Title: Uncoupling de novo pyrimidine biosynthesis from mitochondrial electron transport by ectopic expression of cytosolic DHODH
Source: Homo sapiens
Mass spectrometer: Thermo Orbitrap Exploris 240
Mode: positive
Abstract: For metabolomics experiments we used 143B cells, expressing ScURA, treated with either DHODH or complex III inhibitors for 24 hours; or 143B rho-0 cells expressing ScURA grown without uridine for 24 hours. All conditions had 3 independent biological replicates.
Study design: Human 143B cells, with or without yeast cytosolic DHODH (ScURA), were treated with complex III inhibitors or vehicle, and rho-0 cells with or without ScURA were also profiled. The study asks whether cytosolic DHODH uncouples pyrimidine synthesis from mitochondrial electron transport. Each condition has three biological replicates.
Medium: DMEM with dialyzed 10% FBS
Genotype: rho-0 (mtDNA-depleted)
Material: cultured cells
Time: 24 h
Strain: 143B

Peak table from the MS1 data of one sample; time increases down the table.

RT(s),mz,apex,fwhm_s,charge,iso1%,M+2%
548,478.835,5.4e4,11,-,-,-
548,289.114,5.3e4,49,-,-,-
549,823.763,1.4e5,29,-,-,-
549,824.097,8.2e4,14,-,-,-
549,291.048,5.8e4,8,-,-,-
550,258.110,3.0e5,4,-,-,-
550,262.907,3.0e5,11,-,-,-
550,617.698,2.8e5,32,-,-,-
550,250.038,1.6e5,12,-,-,-
550,240.143,1.2e5,93,-,-,-
550,436.879,9.8e4,15,-,-,-
550,458.861,9.5e4,8,-,-,-
550,823.930,8.8e4,26,-,-,-
550,360.884,7.9e4,11,-,-,-
551,584.089,1.6e5,10,-,-,-
552,405.010,1.3e5,13,-,-,-
552,589.045,6.7e4,8,-,-,-
552,313.112,6.2e4,8,-,-,-
553,706.226,5.2e5,38,-,-,-
553,725.926,2.7e5,7,1,25,18
553,649.945,8.4e4,8,-,-,-
553,647.936,7.0e4,11,-,-,-
553,298.059,6.9e4,9,-,-,-
554,74.096,9.9e5,48,-,-,-
554,291.130,8.7e5,10,1,13,-
554,706.083,5.6e5,38,-,-,-
554,618.324,4.0e5,37,-,-,-
554,627.949,2.9e5,8,1,27,15
554,706.513,2.7e5,38,-,-,-
554,605.980,2.2e5,9,-,-,-
554,551.967,1.4e5,13,-,-,-
554,213.095,1.3e5,20,-,-,-
554,643.927,1.1e5,7,-,-,-
554,741.904,1.1e5,7,-,-,-
554,594.686,1.1e5,5,-,-,-
554,565.918,7.6e4,8,-,-,-
554,681.499,7.4e4,31,-,-,-
554,662.898,7.3e4,9,-,-,-
554,594.561,7.2e4,16,2,63,-
554,719.091,7.0e4,12,-,-,-
554,661.900,7.0e4,7,-,-,-
554,594.811,7.0e4,34,-,-,-
554,551.954,6.3e4,21,-,-,-
554,611.066,6.0e4,9,-,-,-
554,553.061,5.1e4,9,-,-,-
554,240.171,4.9e4,26,-,-,-
555,563.923,2.6e5,10,-,-,-
555,823.596,1.3e5,14,-,-,-
555,508.022,1.3e5,8,-,-,-
555,586.977,1.2e5,8,-,-,-
555,823.429,1.2e5,10,-,-,-
555,592.934,1.1e5,26,-,-,-
555,546.999,9.7e4,10,-,-,-
555,422.036,9.0e4,15,-,-,-
555,747.907,8.5e4,8,-,-,-
555,545.949,7.3e4,8,-,-,-
555,827.756,6.6e4,25,-,-,-
555,593.185,5.8e4,23,-,-,-
556,529.973,9.3e5,11,1,21,15
556,596.187,1.0e5,16,-,-,-
556,580.950,9.9e4,11,1,60,46
556,525.030,9.3e4,11,-,-,-
556,605.947,7.5e4,10,-,-,-
556,828.590,7.1e4,24,-,-,-
556,127.001,5.4e4,9,-,-,-
557,570.999,5.2e5,9,1,25,15
557,306.181,1.9e5,36,-,-,-
557,564.920,1.6e5,12,1,50,-
557,348.070,8.9e4,12,-,-,-
557,766.778,7.2e4,15,-,-,-
557,681.642,6.3e4,7,-,-,-
557,679.497,5.4e4,7,-,-,-
557,646.484,4.9e4,29,-,-,-
557,136.062,3.4e5,23,-,-,-
557,683.967,2.4e5,13,1,24,-
557,705.797,1.8e5,38,-,-,-
557,212.089,1.1e5,23,-,-,-
557,545.961,8.6e4,13,-,-,-
557,131.118,6.2e4,25,-,-,-
557,75.100,6.0e4,12,-,-,-
558,828.090,1.7e5,19,-,-,-
558,706.656,1.7e5,29,-,-,-
558,803.991,1.6e5,8,1,34,-
558,819.970,1.3e5,9,-,-,-
558,728.012,7.2e4,10,-,-,-
558,234.185,6.1e4,189,-,-,-
558,335.279,5.9e4,379,-,-,-
558,828.758,5.4e4,6,-,-,-
559,710.221,3.3e5,20,-,-,-
559,484.277,3.1e5,11,1,21,-
559,710.364,2.5e5,22,-,-,-
559,131.045,2.4e5,8,-,-,-
559,681.069,1.8e5,18,-,-,-
559,827.923,1.8e5,16,-,-,-
559,247.094,1.2e5,15,-,-,-
559,567.970,1.1e5,14,-,-,-
559,677.495,9.9e4,15,-,-,-
559,710.651,7.9e4,9,-,-,-
559,677.638,7.8e4,12,-,-,-
559,760.585,4.9e4,27,-,-,-
560,353.094,6.8e5,7,1,11,-
560,116.034,5.6e5,8,-,-,-
560,684.047,2.2e5,7,-,-,-
560,706.014,2.1e5,8,1,37,19
560,621.319,1.8e5,21,2,48,-
560,74.024,1.8e5,8,-,-,-
560,225.196,1.4e5,22,-,-,-
560,178.048,1.3e5,9,-,-,-
560,681.356,1.3e5,15,-,-,-
560,596.061,1.3e5,13,-,-,-
560,495.035,1.1e5,9,-,-,-
560,721.994,8.7e4,9,-,-,-
560,593.059,8.1e4,24,-,-,-
560,739.966,6.7e4,7,-,-,-
560,200.030,6.6e4,10,-,-,-
560,679.784,6.6e4,10,-,-,-
560,779.246,6.5e4,10,-,-,-
560,194.102,5.8e4,11,-,-,-
560,383.218,5.1e4,72,-,-,-
560,375.064,4.9e4,6,-,-,-
561,88.039,8.7e5,10,-,-,-
561,364.065,7.3e5,8,1,13,-
561,621.444,2.2e5,11,-,-,-
561,222.108,1.7e5,13,-,-,-
561,794.413,9.8e4,14,-,-,-
561,595.936,9.4e4,19,-,-,-
561,415.182,8.9e4,13,-,-,-
561,680.783,8.4e4,16,-,-,-
561,391.041,8.1e4,8,-,-,-
561,596.312,7.8e4,17,-,-,-
561,540.109,7.8e4,7,-,-,-
561,243.140,7.1e4,7,-,-,-
561,473.040,6.7e4,7,-,-,-
561,830.592,6.7e4,10,-,-,-
562,375.076,5.4e5,8,1,11,-
562,709.935,4.7e5,20,-,-,-
562,303.048,2.4e5,9,-,-,-
562,215.006,2.3e5,9,-,-,-
562,226.180,2.1e5,53,1,18,-
562,621.569,1.9e5,5,-,-,-
562,621.194,1.8e5,18,2,49,-
562,386.047,1.6e5,8,-,-,-
562,177.045,1.4e5,9,-,-,-
562,156.027,1.1e5,9,-,-,-
562,586.995,8.3e4,8,-,-,-
562,256.024,8.2e4,11,-,-,-
562,567.084,8.0e4,4,-,-,-
562,430.995,6.8e4,6,-,-,-
562,280.114,6.6e4,10,-,-,-
562,841.952,6.4e4,13,-,-,-
562,506.990,6.1e4,6,-,-,-
562,592.809,5.7e4,31,-,-,-
562,409.014,5.2e4,8,-,-,-
562,679.354,5.1e4,12,-,-,-
563,221.014,5.4e5,14,-,-,-
563,397.058,4.2e5,9,1,13,-
563,744.083,2.7e5,9,1,24,-
563,374.996,1.7e5,8,-,-,-
563,489.018,1.7e5,8,-,-,-
563,343.040,1.3e5,7,-,-,-
563,709.649,1.3e5,23,-,-,-
563,566.050,9.1e4,15,-,-,-
563,236.988,7.6e4,15,-,-,-
563,321.058,6.9e4,7,-,-,-
563,621.069,6.9e4,12,-,-,-
563,372.545,5.7e4,5,-,-,-
563,209.154,5.6e4,121,-,-,-
563,794.747,5.5e4,9,-,-,-
563,209.173,5.2e4,154,-,-,-
563,226.926,5.1e4,19,-,-,-
564,710.078,3.7e5,27,-,-,-
564,828.424,2.0e5,15,-,-,-
564,681.212,1.9e5,20,-,-,-
564,828.257,1.6e5,26,-,-,-
564,333.058,1.6e5,8,-,-,-
564,680.926,1.4e5,17,-,-,-
564,710.508,1.2e5,23,-,-,-
564,205.155,1.2e5,12,-,-,-
564,351.069,8.3e4,8,-,-,-
564,353.015,4.9e4,10,-,-,-
565,437.080,4.1e5,6,1,12,-
565,709.791,2.7e5,24,-,-,-
565,481.044,1.3e5,7,-,-,-
565,459.062,1.3e5,6,-,-,-
565,373.051,1.0e5,7,-,-,-
565,768.033,1.0e5,7,-,-,-
565,396.978,9.9e4,13,-,-,-
565,780.066,7.3e4,6,-,-,-
565,790.017,5.8e4,7,-,-,-
566,261.037,3.5e5,8,-,-,-
566,127.039,1.7e5,8,-,-,-
566,318.991,1.6e5,17,-,-,-
566,521.067,1.4e5,6,-,-,-
566,365.106,1.3e5,35,-,-,-
566,212.090,8.8e4,11,-,-,-
566,494.107,5.2e4,7,-,-,-
567,225.016,4.6e5,8,1,7,-
567,243.026,3.0e5,8,-,-,-
567,278.064,2.4e5,8,-,-,-
567,207.005,1.7e5,8,-,-,-
567,340.973,9.8e4,18,-,-,-
567,458.983,9.7e4,8,-,-,-
567,543.049,9.6e4,6,-,-,-
567,98.984,8.3e4,8,-,-,-
567,298.993,6.7e4,7,-,-,-
567,410.951,6.3e4,15,-,-,-
568,299.085,9.7e4,8,-,-,-
568,437.001,9.3e4,9,-,-,-
568,297.243,7.7e4,377,-,-,-
568,566.175,5.4e4,22,-,-,-
568,290.098,5.2e4,15,-,-,-
568,306.095,5.2e4,5,-,-,-
569,402.978,1.3e5,8,-,-,-
569,305.001,1.3e5,7,-,-,-
569,857.671,8.5e4,22,-,-,-
569,646.627,5.6e4,11,-,-,-
570,305.098,5.1e5,8,1,12,-
570,327.080,2.7e5,9,1,14,-
570,350.156,1.2e5,8,-,-,-
570,290.146,8.3e4,11,-,-,-
570,565.799,5.7e4,8,-,-,-
570,612.695,5.0e4,11,-,-,-
571,828.758,5.2e4,8,-,-,-
572,275.935,7.6e4,27,-,-,-
572,380.858,6.0e4,18,-,-,-
572,621.068,5.3e4,16,-,-,-
572,261.121,7.4e4,33,-,-,-
572,338.886,5.4e4,35,-,-,-
573,240.925,7.8e4,26,-,-,-
573,298.097,7.3e4,19,-,-,-
573,714.309,6.5e4,5,-,-,-
574,397.165,8.7e5,19,1,16,4
574,122.071,8.4e4,25,-,-,-
575,621.820,7.1e4,8,-,-,-
575,354.867,5.5e4,24,-,-,-
576,240.144,9.6e4,15,-,-,-
576,238.038,9.0e4,18,-,-,-
577,234.077,3.9e5,102,-,-,-
577,340.081,1.2e5,9,-,-,-
577,595.937,6.3e4,4,-,-,-
578,194.085,8.9e5,9,-,-,-
578,237.955,6.1e4,30,-,-,-
580,669.079,1.5e5,11,1,27,46
580,746.099,1.5e5,11,1,26,-
580,613.160,1.4e5,12,1,20,-
580,218.984,1.3e5,28,-,-,-
581,659.671,1.2e5,13,-,-,-
583,213.095,5.5e4,12,-,-,-
584,382.866,5.6e4,25,-,-,-
584,259.092,5.0e4,7,-,-,-
584,659.517,5.0e4,18,-,-,-
585,714.560,6.2e5,59,-,-,-
585,262.907,2.3e5,26,-,-,-
585,236.957,1.0e5,31,-,-,-
585,62.060,9.6e4,22,-,-,-
586,142.948,3.1e5,27,-,-,-
586,590.090,1.8e5,10,1,21,-
586,300.892,5.9e4,25,-,-,-
586,354.036,5.3e4,28,-,-,-
587,203.007,1.1e5,30,-,-,-
587,779.246,1.0e5,13,-,-,-
587,612.072,6.2e4,9,-,-,-
587,744.680,5.1e4,10,-,-,-
588,714.393,1.8e5,57,-,-,-
588,340.894,7.6e4,24,-,-,-
588,238.952,4.9e4,30,-,-,-
589,318.912,7.1e4,27,-,-,-
589,220.925,5.1e4,25,-,-,-
590,263.087,2.8e5,10,1,10,-
590,164.930,1.7e5,26,-,-,-
590,659.826,1.7e5,16,-,-,-
590,146.165,1.6e5,23,-,-,-
590,285.069,9.9e4,9,-,-,-
590,139.988,6.4e4,15,-,-,-
590,857.270,1.2e5,12,2,57,-
590,245.077,9.4e4,8,-,-,-
590,714.309,7.9e4,20,-,-,-
591,248.077,2.6e5,8,-,-,-
591,211.119,1.7e5,12,-,-,-
591,659.980,1.0e5,44,-,-,-
591,270.059,5.7e4,9,-,-,-
592,249.072,4.2e5,8,1,9,-
592,203.150,3.9e5,13,1,10,-
592,779.337,2.4e5,47,-,-,-
592,271.054,1.8e5,8,-,-,-
592,857.170,8.0e4,34,-,-,-
592,213.095,4.9e4,10,-,-,-
593,612.695,5.2e4,12,-,-,-
594,779.428,3.0e5,62,-,-,-
594,262.897,8.8e4,29,-,-,-
595,714.978,4.0e5,37,-,-,-
595,779.793,3.0e5,52,-,-,-
595,857.371,1.5e5,14,-,-,-
595,660.057,1.3e5,6,-,-,-
595,659.903,1.1e5,20,-,-,-
595,364.203,1.1e5,10,2,32,-
595,340.885,5.5e4,36,-,-,-
596,779.702,3.0e5,61,-,-,-
596,164.921,9.4e4,20,-,-,-
596,506.958,7.8e4,11,-,-,-
596,780.066,7.3e4,27,-,-,-
596,233.655,4.9e4,16,-,-,-
597,714.727,7.8e5,55,-,-,-
597,299.014,6.3e5,10,1,7,-
597,715.145,2.1e5,10,-,-,-
597,502.003,1.1e5,10,-,-,-
597,484.976,9.7e4,11,-,-,-
597,474.992,6.8e4,9,-,-,-
597,218.975,6.6e4,11,-,-,-
597,612.767,4.9e4,7,-,-,-
598,194.085,9.8e5,13,-,-,-
598,259.021,9.2e5,9,1,6,-
598,714.476,5.2e5,51,3,129,-
598,142.939,2.6e5,12,-,-,-
598,277.032,2.5e5,10,-,-,-
598,262.888,1.8e5,10,-,-,-
598,659.748,1.5e5,12,-,-,-
598,418.963,1.3e5,9,-,-,-
598,318.903,1.1e5,12,-,-,-
598,474.978,6.6e4,11,-,-,-
598,294.059,6.2e4,10,-,-,-
598,134.118,5.5e4,14,-,-,-
598,202.997,4.9e4,10,-,-,-
599,714.643,7.9e5,58,-,-,-
599,715.061,2.5e5,47,-,-,-
599,659.594,8.6e4,6,-,-,-
599,320.996,8.1e4,15,-,-,-
600,714.894,4.9e5,56,-,-,-
600,779.611,4.1e5,47,-,-,-
600,215.016,7.8e4,10,-,-,-
600,290.978,7.8e4,13,-,-,-
600,619.996,6.7e4,11,-,-,-
600,213.095,5.3e4,4,-,-,-
600,641.978,5.2e4,10,-,-,-
600,496.961,4.9e4,12,-,-,-
601,387.958,5.8e4,14,-,-,-
602,466.014,3.8e5,11,1,11,-
602,289.981,3.1e5,13,1,11,42
602,331.007,7.6e4,11,-,-,-
603,779.975,1.3e5,12,-,-,-
603,857.571,1.2e5,37,-,-,-
603,857.671,1.1e5,28,-,-,-
603,487.996,1.0e5,10,-,-,-
603,311.963,7.3e4,16,-,-,-
603,236.998,7.2e4,14,-,-,-
605,220.133,1.2e5,370,-,-,-
605,715.228,1.0e5,4,-,-,-
606,857.471,1.2e5,56,-,-,-
607,779.519,4.0e5,55,-,-,-
607,779.884,2.2e5,49,-,-,-
609,628.067,1.2e5,9,1,22,-
610,606.085,3.3e5,10,1,20,-
611,262.907,1.2e5,14,-,-,-
612,362.985,9.0e4,16,-,-,-
612,483.992,5.9e4,11,-,-,-
612,201.973,5.3e4,57,-,-,-
615,341.003,1.3e5,11,-,-,-
616,369.250,6.3e5,14,1,22,-
616,185.128,3.3e5,13,2,17,-
617,194.085,9.7e5,15,-,-,-
617,257.153,6.0e4,11,-,-,-
618,611.179,1.8e5,8,1,26,-
618,526.021,1.2e5,9,-,-,-
618,448.024,6.0e4,9,-,-,-
618,463.999,5.3e4,9,-,-,-
618,715.312,5.0e4,12,-,-,-
619,189.160,7.9e5,10,1,12,-
619,263.087,7.9e5,8,1,10,-
619,351.151,6.5e5,8,1,14,-
619,633.161,5.4e5,6,1,21,-
619,350.057,3.4e5,9,1,12,-
619,344.049,3.4e5,8,1,12,9
619,148.060,2.4e5,8,-,-,-
619,448.034,1.8e5,10,-,-,-
619,539.163,1.6e5,8,1,22,-
619,409.157,1.4e5,7,-,-,-
619,504.039,1.4e5,9,-,-,-
619,464.082,9.4e4,9,-,-,-
619,289.067,7.1e4,8,-,-,-
619,362.013,7.1e4,8,-,-,-
619,655.144,6.4e4,7,-,-,-
619,307.091,5.8e4,8,-,-,-
620,357.250,1.3e5,13,1,18,-
620,288.083,9.6e4,8,-,-,-
620,470.016,8.4e4,9,-,-,-
620,372.039,8.3e4,10,-,-,-
621,164.128,3.4e5,14,1,9,-
621,179.128,7.0e4,12,-,-,-
621,213.095,5.9e4,23,-,-,-
623,424.102,4.1e5,8,1,16,-
623,446.084,1.2e5,9,1,19,-
623,240.143,9.3e4,52,-,-,-
624,217.950,7.7e4,58,-,-,-
626,146.165,5.4e5,24,1,9,-
630,164.930,1.7e5,62,-,-,-
631,243.158,2.5e5,13,2,24,-
632,186.912,5.6e4,59,-,-,-
635,156.991,3.2e5,243,-,-,-
635,115.964,1.6e5,98,-,-,-
635,158.986,1.2e5,92,-,-,-
